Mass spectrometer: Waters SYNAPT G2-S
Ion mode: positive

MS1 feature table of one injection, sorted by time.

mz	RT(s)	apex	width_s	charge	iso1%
495.053	1216	4.6e2	4	-	-
519.127	1217	3.9e2	4	1	54
689.183	1217	4.5e2	19	-	-
395.038	1217	3.9e2	2	-	-
161.041	1218	6.4e2	7	-	-
215.250	1218	4.3e2	7	-	-
1099.296	1219	6.5e2	18	-	-
336.046	1219	5.2e2	2	-	-
605.047	1219	4.8e2	4	1	54
952.263	1219	4.2e2	3	-	-
263.100	1219	3.7e2	19	-	-
1132.281	1220	4.3e2	10	-	-
1196.067	1220	4.5e2	10	-	-
910.222	1220	4.0e2	5	-	-
539.151	1223	5.5e2	10	-	-
711.053	1223	4.9e2	9	-	-
713.051	1223	6.5e2	8	-	-
552.048	1225	3.9e2	24	-	-
236.056	1226	7.1e2	16	-	-
1171.301	1226	4.2e2	9	-	-
281.044	1227	4.8e2	13	-	-
1173.312	1227	4.9e2	12	-	-
763.197	1227	4.2e2	15	-	-
1055.256	1228	5.7e2	5	-	-
362.361	1229	4.9e2	27	-	-
551.618	1229	4.7e2	18	-	-
710.191	1229	4.2e2	25	-	-
338.042	1230	5.7e2	27	-	-
1099.297	1230	5.4e2	12	1	60
607.050	1230	5.4e2	3	-	-
212.091	1232	3.9e2	6	-	-
519.127	1232	3.8e2	12	-	-
801.226	1232	8.5e2	8	-	-
336.091	1232	7.8e2	3	-	-
660.051	1232	4.4e2	3	-	-
415.027	1233	4.0e2	12	-	-
550.055	1233	3.7e2	6	-	-
1172.312	1233	8.0e2	8	-	-
487.493	1233	7.8e2	8	-	-
115.018	1233	7.2e2	2	-	-
951.266	1235	6.0e2	14	-	-
609.038	1235	5.4e2	3	-	-
801.238	1235	4.4e2	10	-	-
1098.302	1235	8.3e2	3	-	-
450.038	1235	5.1e2	12	-	-
71.048	1235	3.9e2	1	-	-
516.530	1235	3.7e2	7	-	-
552.046	1236	5.0e2	6	-	-
237.021	1236	4.1e2	2	-	-
337.091	1236	3.7e2	4	-	-
1025.278	1236	8.9e2	12	-	-
103.019	1236	4.9e2	5	-	-
715.046	1238	4.4e2	31	-	-
1057.257	1240	6.6e2	10	-	-
521.967	1240	4.2e2	7	-	-
751.223	1240	4.0e2	8	-	-
1024.297	1241	4.6e2	4	-	-
876.258	1242	4.4e2	8	-	-
662.045	1242	3.9e2	7	-	-
539.151	1242	5.0e2	14	-	-
237.052	1242	4.0e2	9	-	-
1132.289	1245	7.2e2	17	-	-
326.371	1245	4.2e2	14	-	-
236.057	1247	7.1e2	7	-	-
336.092	1247	6.5e2	22	-	-
129.034	1247	5.9e2	3	-	-
1057.256	1247	5.2e2	3	-	-
710.189	1247	4.0e2	19	-	-
503.042	1248	6.1e2	4	-	-
1130.304	1248	5.6e2	3	-	-
1173.315	1248	5.2e2	10	-	-
1059.269	1248	4.5e2	6	-	-
802.224	1248	4.4e2	3	-	-
161.041	1249	7.3e2	5	-	-
1058.264	1249	7.0e2	2	-	-
495.050	1249	6.2e2	7	-	-
1133.289	1249	4.4e2	1	-	-
415.026	1249	4.1e2	5	-	-
1194.061	1250	7.3e2	7	-	-
1025.277	1250	7.8e2	5	1	49
338.043	1250	6.7e2	10	-	-
1192.063	1250	6.0e2	5	-	-
258.273	1250	4.9e2	7	-	-
658.052	1250	3.7e2	8	-	-
836.218	1251	7.1e2	14	-	-
911.237	1255	3.9e2	2	-	-
1194.049	1255	3.7e2	7	-	-
1025.275	1256	7.4e2	3	-	-
450.038	1256	4.7e2	9	-	-
550.619	1257	4.3e2	6	-	-
1172.322	1257	4.8e2	4	-	-
487.500	1257	5.6e2	6	-	-
230.243	1257	5.6e2	13	-	-
281.045	1257	5.4e2	11	-	-
521.971	1257	4.8e2	4	-	-
539.158	1257	4.6e2	6	-	-
326.370	1257	4.5e2	9	-	-
951.269	1259	6.8e2	3	-	-
909.245	1260	8.3e2	6	1	67
762.207	1260	6.4e2	3	-	-
